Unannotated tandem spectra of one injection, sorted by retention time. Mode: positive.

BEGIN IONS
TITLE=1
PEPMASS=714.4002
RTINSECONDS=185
81.0266 3
89.0557 8
133.0825 9
137.0559 3
166.0885 3
177.1098 9
188.0999 3
221.1412 4
353.1999 4
703.4138 4
711.3864 6
711.9158 17
712.4260 14
714.4023 100
END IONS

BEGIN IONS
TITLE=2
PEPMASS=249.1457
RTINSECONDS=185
97.0544 3
106.0583 2
107.0787 2
136.9908 2
147.1135 2
163.1109 2
181.0493 2
189.1635 3
192.0468 3
192.1075 2
198.0719 3
215.0211 3
247.1253 3
249.1448 100
END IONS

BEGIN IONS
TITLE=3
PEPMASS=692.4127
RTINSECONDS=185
89.0553 19
133.0817 100
177.1083 31
221.1346 19
265.1627 21
283.1872 25
287.1818 25
335.1874 20
349.1755 38
353.7124 20
365.1934 25
689.9058 36
690.3901 37
690.4186 28
END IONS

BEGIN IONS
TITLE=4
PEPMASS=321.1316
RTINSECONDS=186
93.0649 2
95.0814 3
105.0303 2
109.0963 7
111.1112 5
133.0466 2
137.0937 4
155.1053 20
156.1092 3
259.1022 3
319.1167 3
319.1553 5
319.1874 3
321.1295 100
END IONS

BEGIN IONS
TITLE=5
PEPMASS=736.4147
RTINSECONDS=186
89.0548 7
133.0816 9
169.0865 4
177.1096 4
219.1421 3
221.1364 5
359.1494 3
393.2295 4
407.2018 3
725.9217 3
733.4802 3
733.9246 3
734.4423 5
736.4153 100
END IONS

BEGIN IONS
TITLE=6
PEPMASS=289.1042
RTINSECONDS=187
141.0866 5
169.1216 4
185.1182 4
203.1021 5
215.1277 8
231.0602 13
247.0620 8
255.1564 5
261.0983 5
263.1130 5
273.1860 7
281.1259 4
287.2050 4
289.1035 100
END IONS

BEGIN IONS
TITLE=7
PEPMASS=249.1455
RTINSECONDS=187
131.0514 2
136.0799 2
137.1022 1
164.0790 2
167.1000 1
171.0839 2
184.0981 1
186.1098 2
215.1089 2
227.1146 2
229.0873 2
245.0767 2
245.1185 2
249.1449 100
END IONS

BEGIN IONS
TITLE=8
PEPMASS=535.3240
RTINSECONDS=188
80.0482 18
89.0548 79
102.0628 48
124.0753 33
133.0829 100
155.0976 60
164.1006 21
177.1101 61
188.1038 18
199.1267 26
221.1373 59
254.1447 23
323.1858 22
533.2641 48
END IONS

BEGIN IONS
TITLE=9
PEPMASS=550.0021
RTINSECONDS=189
80.0487 9
89.0553 28
102.0638 10
124.0782 17
133.0851 24
155.0965 14
177.1101 21
233.0775 9
265.1405 9
323.1868 18
337.1035 100
337.1582 8
338.1119 25
547.2745 11
END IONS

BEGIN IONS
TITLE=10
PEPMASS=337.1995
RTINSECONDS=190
149.0931 2
163.0326 1
179.1039 1
197.1149 2
211.0754 2
230.0627 1
235.1251 2
262.1193 1
265.1426 2
276.2045 2
299.1559 1
335.1823 21
335.2147 4
337.1987 100
END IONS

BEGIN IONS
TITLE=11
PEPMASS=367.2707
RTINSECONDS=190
99.0388 29
117.0878 83
143.1041 9
167.0637 12
175.1283 19
189.1583 9
249.1131 12
249.1478 17
267.1575 13
331.1917 16
337.1576 9
365.1396 100
365.1961 63
365.2504 16
END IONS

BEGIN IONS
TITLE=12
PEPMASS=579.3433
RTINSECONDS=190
89.0554 41
124.0778 23
133.0839 55
168.1053 21
177.1102 54
184.0732 22
199.1269 22
221.1389 37
232.1257 27
265.1412 28
267.1532 21
367.1730 25
577.3345 61
579.3517 100
END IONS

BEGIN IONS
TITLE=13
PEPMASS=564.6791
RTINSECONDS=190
80.0511 37
89.0531 46
124.0761 52
133.0823 100
166.0904 38
177.1102 86
221.1203 33
221.1394 47
249.1169 33
249.1476 64
337.1102 96
337.2002 42
393.2055 31
561.3209 38
END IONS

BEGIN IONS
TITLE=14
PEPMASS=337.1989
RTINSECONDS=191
141.0514 1
151.1116 1
155.1035 1
165.0916 1
181.1249 1
193.1166 1
195.1172 1
222.0992 1
223.0915 1
235.1150 1
246.0999 1
265.1579 1
335.1812 14
337.1991 100
END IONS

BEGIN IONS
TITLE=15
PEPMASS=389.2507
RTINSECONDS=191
124.0789 3
166.0881 3
181.0970 3
183.1361 3
197.0941 3
206.0713 4
212.0789 3
231.1172 3
233.0775 6
289.1151 3
333.1709 6
387.1129 3
387.2392 12
389.2508 100
END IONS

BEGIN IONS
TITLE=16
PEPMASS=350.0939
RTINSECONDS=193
99.0398 32
149.0561 40
153.0893 64
175.1079 28
191.0750 26
207.1340 39
211.1310 100
235.0616 33
237.1008 26
305.1723 49
327.0748 68
343.0514 57
344.0591 47
348.1833 34
END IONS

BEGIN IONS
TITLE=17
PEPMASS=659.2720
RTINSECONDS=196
131.0816 11
139.0721 12
165.0877 11
181.0480 100
182.0526 16
271.1558 11
299.1692 12
326.0901 12
335.1845 37
343.1043 52
351.2140 54
363.1821 10
569.2911 11
657.3107 12
END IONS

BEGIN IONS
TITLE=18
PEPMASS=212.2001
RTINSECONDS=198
93.0662 5
99.0406 14
105.0286 6
107.0828 3
125.0924 3
133.0980 10
135.1138 35
141.0901 7
149.0571 39
153.1243 3
155.1392 5
175.1466 17
193.1581 8
212.1999 100
END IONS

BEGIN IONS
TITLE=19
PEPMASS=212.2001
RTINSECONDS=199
99.0402 24
105.0295 27
119.0835 7
123.1135 6
133.0972 19
135.1124 49
136.1142 6
141.0867 8
149.0570 100
150.0599 10
153.1228 14
175.1467 47
193.1560 25
212.1995 89
END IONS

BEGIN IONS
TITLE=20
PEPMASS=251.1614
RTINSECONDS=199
93.0646 3
105.0289 4
135.1170 4
171.0862 4
175.1375 6
179.0546 3
179.0751 3
186.0671 3
197.0128 3
206.0914 3
217.0751 4
235.1667 4
244.1214 11
251.1612 100
END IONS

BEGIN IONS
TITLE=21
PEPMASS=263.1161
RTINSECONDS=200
261.1084 100
263.1180 23
END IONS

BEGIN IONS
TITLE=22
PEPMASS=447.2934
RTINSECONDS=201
227.1257 1
249.1457 1
261.1058 1
289.1766 1
307.1467 1
331.1610 1
335.1816 4
391.2042 1
413.2195 1
427.1742 1
445.1837 1
445.2235 2
445.2531 2
447.2933 100
END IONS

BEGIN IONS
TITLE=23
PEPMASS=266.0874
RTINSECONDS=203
105.0289 100
127.1104 8
155.1038 16
163.0730 32
164.0733 8
181.1185 10
182.9713 23
200.9830 12
233.0039 8
235.0054 14
249.1458 12
249.1828 7
253.0135 71
266.0869 8
END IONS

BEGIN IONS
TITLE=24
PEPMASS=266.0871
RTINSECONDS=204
105.0290 100
106.0333 19
127.1063 25
155.1023 41
163.0748 67
163.1112 17
164.0750 14
182.9698 18
200.9822 20
235.0061 12
247.1703 12
249.1460 20
251.0227 13
253.0158 40
END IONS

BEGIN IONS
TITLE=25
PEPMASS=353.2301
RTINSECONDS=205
101.0559 3
127.0712 3
165.0904 3
203.1036 3
210.1133 3
221.1273 3
227.1808 3
234.1209 3
243.1251 4
253.0100 3
299.1967 3
351.1739 8
351.2120 22
353.2302 100
END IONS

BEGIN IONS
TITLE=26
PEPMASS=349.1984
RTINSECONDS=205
99.0383 2
107.0793 2
108.0794 2
131.0826 2
155.1049 3
163.0708 2
189.1192 2
258.1039 3
277.2295 2
333.2128 2
347.1185 5
347.1480 12
347.1814 7
349.1980 100
END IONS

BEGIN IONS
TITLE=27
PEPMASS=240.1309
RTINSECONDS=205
105.0295 21
117.0876 10
163.0735 100
164.0767 8
END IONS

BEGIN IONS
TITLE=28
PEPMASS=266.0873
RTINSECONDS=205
105.0278 41
106.0310 8
117.0901 12
163.0725 38
180.9773 10
182.9705 14
212.9829 27
231.0003 10
235.0089 11
249.1437 11
251.0224 12
252.9824 9
253.0137 100
254.0149 10
END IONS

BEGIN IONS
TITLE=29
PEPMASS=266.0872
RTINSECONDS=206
105.0282 80
117.0916 15
163.0715 65
200.9845 11
204.9698 11
209.0269 15
212.9813 21
235.0051 19
249.1492 17
251.0113 15
253.0148 100
254.0222 20
255.0234 12
266.0887 11
END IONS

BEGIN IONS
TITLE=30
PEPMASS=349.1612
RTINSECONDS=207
109.0608 3
149.0555 6
150.0609 4
165.0874 4
177.0913 4
181.0516 7
205.1219 3
206.0847 3
258.0972 5
288.3176 3
347.1461 18
347.1807 14
347.2184 4
349.1628 100
END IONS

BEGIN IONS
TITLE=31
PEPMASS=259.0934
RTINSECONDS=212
137.0521 1
259.0938 100
END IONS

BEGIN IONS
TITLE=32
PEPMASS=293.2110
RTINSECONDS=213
95.0807 13
99.0403 11
107.0433 12
125.0976 12
133.0952 11
151.1138 11
153.0900 16
163.1073 13
205.1218 17
215.1287 15
275.1902 17
276.1722 11
276.1980 18
293.2135 100
END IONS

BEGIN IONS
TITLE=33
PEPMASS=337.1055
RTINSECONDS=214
137.0906 2
163.0693 2
223.1259 3
239.0899 2
245.0695 3
247.0841 2
249.1537 2
252.1339 2
266.7569 2
317.2083 5
318.2525 3
335.1798 8
335.2194 13
337.1049 100
END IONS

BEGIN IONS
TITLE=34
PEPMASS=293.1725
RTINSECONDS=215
93.0659 5
111.0760 9
119.0824 6
123.0381 68
145.0988 5
151.0706 5
165.0857 6
177.0856 16
183.0988 15
235.1281 32
236.1324 8
275.1674 5
275.1943 5
293.1737 100
END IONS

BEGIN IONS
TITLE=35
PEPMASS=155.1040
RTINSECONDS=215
81.0333 4
95.0453 8
95.0872 7
97.0247 4
109.0592 10
109.0961 100
119.0809 8
131.9678 11
137.0933 13
143.0574 6
155.1046 40
END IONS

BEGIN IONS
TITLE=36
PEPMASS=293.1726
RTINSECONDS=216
99.0757 7
111.0771 4
123.0378 60
124.0419 4
133.0984 6
155.1022 7
179.1061 6
183.0986 20
209.1135 6
213.1619 4
235.1311 33
275.2003 6
287.1116 4
293.1740 100
END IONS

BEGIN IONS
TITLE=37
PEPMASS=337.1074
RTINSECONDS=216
101.0628 2
152.0391 2
154.0935 1
183.1016 2
191.1705 2
202.1402 2
219.0959 2
238.1111 2
261.1107 3
273.2357 2
279.1450 2
321.2127 2
335.1839 16
337.1047 100
END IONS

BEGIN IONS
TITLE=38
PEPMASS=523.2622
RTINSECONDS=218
153.0910 6
155.1041 9
163.1143 7
247.1212 15
337.1034 12
355.1117 32
356.1174 5
471.3477 7
487.3351 6
489.3558 9
507.3672 8
521.3125 9
521.3431 12
523.2604 100
END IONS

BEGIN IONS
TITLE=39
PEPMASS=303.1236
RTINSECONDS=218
107.0781 11
135.0796 11
148.9848 100
150.9819 12
163.0746 12
166.9936 12
197.1132 9
217.1538 18
245.1553 10
258.1745 9
277.1125 11
283.1917 21
292.1310 10
303.1219 18
END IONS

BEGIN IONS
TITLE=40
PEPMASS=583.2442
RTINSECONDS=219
133.0851 8
143.1058 5
148.9852 29
209.1593 6
227.1474 5
303.1247 54
304.1252 12
343.1547 5
463.1926 8
523.2167 28
524.2161 14
580.3619 5
581.3326 7
583.2357 100
END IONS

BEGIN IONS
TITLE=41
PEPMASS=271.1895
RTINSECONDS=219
85.0576 7
108.0406 9
109.0593 12
127.0700 10
135.1103 12
137.0966 7
161.0091 10
188.1490 7
190.0535 9
191.0911 7
191.1476 7
251.2053 9
255.1570 12
271.1857 100
END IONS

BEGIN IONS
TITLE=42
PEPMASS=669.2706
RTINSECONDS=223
169.0962 4
227.1430 5
337.1035 3
353.1048 4
429.1848 3
489.2048 5
549.2349 7
550.2415 6
609.2544 22
610.2479 3
666.3788 3
666.4400 3
667.3491 6
669.2725 100
END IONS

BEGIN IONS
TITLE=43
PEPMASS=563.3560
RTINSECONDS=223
201.1247 6
202.1284 4
261.1081 4
261.1536 7
293.1695 8
321.1676 5
353.2006 4
447.2623 4
505.3082 4
560.3152 5
560.3428 5
561.2770 11
561.3432 57
563.3594 100
END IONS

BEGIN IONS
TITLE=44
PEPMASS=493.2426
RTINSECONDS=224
101.0577 4
127.1098 10
143.1027 6
145.0969 6
149.0564 4
227.1256 5
308.1892 4
332.1558 5
391.2179 5
490.2694 5
490.3005 6
491.2592 21
491.2990 34
493.2421 100
END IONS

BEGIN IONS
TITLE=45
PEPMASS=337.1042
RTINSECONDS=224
83.0751 2
97.0667 2
99.0750 2
149.1113 2
174.0765 2
189.0183 2
248.1681 2
253.0126 2
278.0938 2
306.1671 2
319.1939 3
335.1822 12
335.2197 8
337.1041 100
END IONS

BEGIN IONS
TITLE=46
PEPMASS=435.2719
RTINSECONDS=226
125.0924 1
135.0362 2
137.0689 1
149.0583 2
211.1322 2
223.0434 2
233.0785 1
277.1725 2
321.1499 2
324.1111 2
335.1835 1
415.2348 2
433.2569 20
435.2713 100
END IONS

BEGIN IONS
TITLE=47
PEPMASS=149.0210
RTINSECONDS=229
105.0281 5
107.0800 1
121.0251 11
121.0928 1
149.0208 100
END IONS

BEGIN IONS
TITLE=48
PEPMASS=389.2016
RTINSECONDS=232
140.0011 12
153.9995 22
163.0067 18
163.0761 7
182.0314 27
191.0370 22
210.0634 30
219.0684 11
238.0959 61
266.1279 100
306.9964 7
321.1207 6
329.1506 12
363.0562 6
END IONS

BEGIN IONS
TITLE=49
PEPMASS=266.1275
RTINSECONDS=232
126.0049 14
139.0709 12
140.0034 53
154.0016 27
163.0063 19
172.9737 12
182.0313 100
183.0363 12
191.0396 37
208.9929 11
210.0659 43
219.0561 35
221.0550 11
237.0609 19
END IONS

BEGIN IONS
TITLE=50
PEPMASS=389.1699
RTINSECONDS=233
121.0992 12
125.0922 12
145.0987 12
149.0181 11
208.0873 13
218.1031 19
223.1248 11
276.1402 11
297.0957 10
329.1448 19
333.1148 13
387.1829 20
387.2466 20
389.1711 100
END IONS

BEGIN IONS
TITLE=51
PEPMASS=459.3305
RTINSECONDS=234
121.0982 3
191.1048 3
193.1384 3
233.0809 3
269.1971 3
301.1463 3
351.1881 4
355.1721 3
417.2554 3
421.3130 3
442.3222 3
457.2178 6
457.2629 3
459.3281 100
END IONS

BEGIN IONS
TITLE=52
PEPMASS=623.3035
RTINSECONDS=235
331.9549 4
393.9681 6
415.9706 6
455.9879 6
475.9966 8
477.9861 6
540.0059 23
558.0151 10
621.4168 100
623.3058 30
END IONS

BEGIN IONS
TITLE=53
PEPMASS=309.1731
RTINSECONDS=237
83.0815 10
85.0949 26
95.0799 30
99.1118 16
109.0965 28
127.1062 9
165.1613 14
183.1726 100
184.1763 13
193.1151 14
263.2057 8
289.1808 9
291.1951 13
307.1031 12
END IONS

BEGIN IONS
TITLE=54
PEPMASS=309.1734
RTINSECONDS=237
83.0793 8
85.0952 15
95.0814 18
99.0431 7
109.0961 16
123.1121 9
137.0981 10
165.1670 8
173.1257 8
183.1719 100
184.1760 20
275.1957 8
293.2120 10
307.1898 13
END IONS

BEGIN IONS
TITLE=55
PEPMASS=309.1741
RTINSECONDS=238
83.0809 14
85.0956 26
95.0815 35
99.0411 12
99.1147 22
123.1136 14
183.1743 100
184.1717 13
193.1212 16
231.1788 13
275.2001 23
291.1978 32
292.2041 15
293.2130 19
END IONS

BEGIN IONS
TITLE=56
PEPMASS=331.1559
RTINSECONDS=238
97.0927 5
148.9863 100
149.1294 5
150.9799 4
153.0878 7
155.1023 15
155.1450 5
156.1069 5
167.0181 5
251.2039 11
279.2376 4
291.1493 5
329.2098 4
331.1565 24
END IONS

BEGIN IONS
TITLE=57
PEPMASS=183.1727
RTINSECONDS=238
81.0607 11
85.0959 22
95.0808 34
97.0929 8
104.9366 9
105.0292 100
108.9553 9
123.1194 9
125.0623 14
137.0582 9
156.1427 13
159.9679 10
165.0874 20
183.1746 28
END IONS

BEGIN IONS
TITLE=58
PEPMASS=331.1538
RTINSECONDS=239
109.0593 6
109.0960 8
121.0620 6
121.0895 6
123.1219 6
127.1073 13
148.9839 100
149.9870 10
166.9907 7
251.2004 9
277.2121 6
295.2089 7
296.1761 7
311.2240 9
END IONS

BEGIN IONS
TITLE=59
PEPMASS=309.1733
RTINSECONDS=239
81.0642 17
83.0777 16
85.0983 13
93.0666 13
95.0803 34
109.0977 26
123.1127 14
151.1093 26
155.1060 14
167.1036 16
183.1728 64
291.1967 100
292.1948 13
293.2109 17
END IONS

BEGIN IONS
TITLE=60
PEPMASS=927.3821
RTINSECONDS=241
268.2676 2
305.1881 3
306.1928 1
366.2163 2
567.2522 2
627.2874 1
687.3051 2
747.3069 1
807.3356 5
808.3482 1
867.3619 16
868.3603 5
869.3748 1
927.3818 100
END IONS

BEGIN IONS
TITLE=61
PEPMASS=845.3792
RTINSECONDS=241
305.1898 24
365.2132 41
425.2305 30
485.2490 22
486.2645 12
721.2975 13
725.3337 15
726.3305 9
781.3268 24
782.3235 18
785.3585 24
841.3463 100
842.3488 86
843.3542 39
END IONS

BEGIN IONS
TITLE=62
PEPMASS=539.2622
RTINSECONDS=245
89.0557 13
105.0644 14
143.1045 24
161.0914 15
187.0508 100
205.0604 14
243.1140 30
299.1771 93
307.0930 13
363.1565 15
419.2263 18
479.2410 46
519.3143 14
523.3648 14
END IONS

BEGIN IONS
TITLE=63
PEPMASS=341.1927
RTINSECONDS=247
75.0340 5
121.1000 5
135.1102 6
163.0752 17
181.1232 5
189.1089 6
240.2298 8
269.1420 10
285.1295 7
303.1978 6
323.2599 6
325.1981 8
339.2716 7
341.1933 100
END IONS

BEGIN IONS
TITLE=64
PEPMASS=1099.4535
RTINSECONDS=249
194.1102 1
537.2818 1
739.3259 1
779.1046 1
859.3480 1
920.3945 1
979.4291 2
980.4034 1
1039.4379 6
1040.4390 2
1041.4265 1
1046.9929 1
1095.5144 1
1099.4564 100
END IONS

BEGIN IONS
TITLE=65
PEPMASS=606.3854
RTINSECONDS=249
154.0822 17
293.1759 16
337.1058 40
365.1375 31
365.2302 12
409.3177 21
425.3441 24
426.3218 100
427.3228 26
427.3634 32
603.3107 16
603.3845 89
604.3474 14
604.3938 25
END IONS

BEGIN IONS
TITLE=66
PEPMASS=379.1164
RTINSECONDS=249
81.0642 11
119.0781 9
149.1008 9
193.0877 9
195.1166 10
197.1297 9
263.1296 10
279.2350 12
334.1554 9
362.2858 14
377.2289 28
377.2898 19
377.3183 12
379.1150 100
END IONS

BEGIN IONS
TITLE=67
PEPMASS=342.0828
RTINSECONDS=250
105.0295 92
106.0342 7
149.0571 100
150.0591 9
163.0733 13
200.9827 6
239.0002 20
265.0116 12
267.0176 8
281.0307 7
283.0259 83
284.0266 14
285.0267 16
342.0801 19
END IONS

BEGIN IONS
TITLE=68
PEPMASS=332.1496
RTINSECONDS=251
105.0295 6
149.0573 100
150.0605 10
END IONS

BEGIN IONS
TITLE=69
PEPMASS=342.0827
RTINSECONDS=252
105.0297 84
106.0336 7
149.0570 100
150.0633 10
163.0727 30
182.9739 8
212.9843 9
238.9978 19
265.0183 12
267.0124 10
283.0261 86
285.0214 8
340.1110 16
342.0820 14
END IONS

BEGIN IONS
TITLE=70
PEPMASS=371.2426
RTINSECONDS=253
83.0804 11
97.0973 10
99.0796 5
125.0914 13
127.1068 31
149.0614 14
189.1087 22
227.1281 9
268.2651 20
272.1248 5
295.2292 6
369.1698 6
369.2657 11
371.2452 100
END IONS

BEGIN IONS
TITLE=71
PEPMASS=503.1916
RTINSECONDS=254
105.0290 5
149.0572 100
150.0605 8
193.0849 20
293.1017 7
337.1294 10
END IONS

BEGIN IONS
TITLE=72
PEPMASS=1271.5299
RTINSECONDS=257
391.2223 1
1031.4486 1
1091.4495 2
1092.4657 1
1151.4978 3
1152.4946 2
1152.5492 1
1153.4854 1
1211.5018 5
1212.5106 2
1213.5126 1
1214.5319 1
1267.5607 1
1271.5284 100
END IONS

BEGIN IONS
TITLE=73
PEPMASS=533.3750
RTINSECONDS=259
127.1075 2
223.8177 1
301.1427 2
333.1702 1
337.0999 2
416.3019 2
417.2611 2
473.3230 2
517.2990 2
530.2719 1
530.3524 2
531.2848 4
531.3651 19
533.3726 100
END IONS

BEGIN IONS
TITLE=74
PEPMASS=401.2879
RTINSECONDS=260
149.0511 1
169.0488 1
228.1147 1
288.2074 1
289.0749 1
289.0980 1
303.1502 1
345.1429 5
381.2951 1
385.2640 1
399.1602 1
399.2415 1
399.3023 1
401.2874 100
END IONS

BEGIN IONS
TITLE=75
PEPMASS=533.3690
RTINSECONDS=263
149.0572 11
233.0756 2
254.1053 2
261.1094 1
305.1879 1
307.1261 2
308.1301 1
337.1063 1
359.1772 1
415.2793 2
530.3580 1
531.2893 4
531.3653 22
533.3735 100
END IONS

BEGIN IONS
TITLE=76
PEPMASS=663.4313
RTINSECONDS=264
337.1052 15
338.1141 5
345.1798 100
346.1838 22
347.1840 5
661.3904 6
661.8886 5
663.4308 33
END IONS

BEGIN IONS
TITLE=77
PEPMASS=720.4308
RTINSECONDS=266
89.0560 7
173.0972 5
177.1132 8
232.1305 4
243.1519 6
277.2142 4
337.1061 9
403.2103 5
407.2448 5
709.9420 5
717.4301 8
717.9404 9
718.4378 13
720.4259 100
END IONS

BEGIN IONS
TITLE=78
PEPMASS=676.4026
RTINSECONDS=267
89.0544 18
177.1112 18
211.2054 74
212.2058 26
337.1040 36
337.2299 29
338.2347 15
365.1382 46
381.1656 34
382.1732 13
673.9174 20
674.3826 16
674.4354 14
676.4014 100
END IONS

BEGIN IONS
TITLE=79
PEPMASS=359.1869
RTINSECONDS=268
125.0951 7
148.9842 100
166.9967 12
175.1490 11
194.1618 5
199.1302 5
202.1320 5
217.8764 5
220.0895 6
269.2260 5
311.2289 6
339.2249 5
357.2609 43
357.3013 10
END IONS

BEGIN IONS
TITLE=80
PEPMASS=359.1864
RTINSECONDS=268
110.0967 9
121.0978 7
123.1137 9
137.1237 8
148.9850 100
149.9834 10
150.9798 7
163.0733 39
164.0739 18
174.1395 7
217.1972 7
345.1121 9
357.2630 65
359.1883 39
END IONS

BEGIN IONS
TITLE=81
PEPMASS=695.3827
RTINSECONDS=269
89.0554 10
124.0786 9
133.0823 21
148.9851 54
163.1080 6
166.0894 5
175.1329 5
177.1062 11
243.1546 5
359.1870 100
360.1896 20
365.1324 7
366.1332 5
381.1652 6
END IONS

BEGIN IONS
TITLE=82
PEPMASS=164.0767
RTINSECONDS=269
105.0295 100
106.0325 11
164.0767 39
END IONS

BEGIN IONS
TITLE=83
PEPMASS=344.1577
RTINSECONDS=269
105.0295 14
163.0734 100
164.0767 11
END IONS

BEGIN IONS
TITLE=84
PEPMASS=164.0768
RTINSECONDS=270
105.0288 100
106.0336 10
164.0765 37
END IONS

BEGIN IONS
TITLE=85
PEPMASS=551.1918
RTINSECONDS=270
105.0275 5
149.0572 100
150.0626 12
193.0842 38
341.1022 5
548.3792 6
END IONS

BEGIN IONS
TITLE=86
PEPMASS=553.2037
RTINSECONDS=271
89.0558 13
102.0619 7
131.0630 6
133.0819 19
149.0578 77
150.0611 6
177.1135 11
193.0845 32
333.0957 8
341.0978 7
550.3243 11
551.3179 7
551.5656 9
553.2032 100
END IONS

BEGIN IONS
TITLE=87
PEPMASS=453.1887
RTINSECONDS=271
89.0525 2
131.0836 1
145.1152 1
155.0695 2
163.1307 3
217.1078 2
255.1583 2
273.1704 1
317.1967 3
393.1617 3
435.2990 3
437.3472 2
451.2631 2
453.1883 100
END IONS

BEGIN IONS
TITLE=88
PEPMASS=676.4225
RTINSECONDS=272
87.0389 24
89.0548 63
124.0788 21
133.0837 100
146.0914 32
165.0884 27
177.1100 71
199.1260 24
211.2046 58
221.1383 38
232.1271 32
291.2321 39
365.1374 49
381.1747 21
END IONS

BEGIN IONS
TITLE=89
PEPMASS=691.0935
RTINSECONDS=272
89.0540 49
117.0878 18
124.0774 20
133.0831 100
165.0918 17
175.0928 19
177.1091 71
188.1018 27
221.1394 24
247.2022 18
291.2308 17
309.1882 17
359.1863 26
451.2311 19
END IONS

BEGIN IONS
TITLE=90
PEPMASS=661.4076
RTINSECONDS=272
87.0387 22
89.0548 71
102.0626 22
124.0771 25
133.0836 100
144.0737 20
155.0975 25
168.1055 23
177.1106 89
199.1248 34
221.1374 29
243.1493 26
265.1620 29
365.1351 64
END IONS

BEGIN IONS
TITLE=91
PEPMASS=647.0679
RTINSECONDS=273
89.0550 93
102.0645 19
124.0781 34
133.0830 100
146.0914 20
155.0980 25
165.0908 22
177.1111 83
188.1012 17
199.1261 22
210.1152 20
221.1376 41
247.2045 19
291.2313 26
END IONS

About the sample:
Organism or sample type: Homo sapiens
Instrument: maXis
Material: skin
Clinical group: healthy
Study: DrugMetabolism
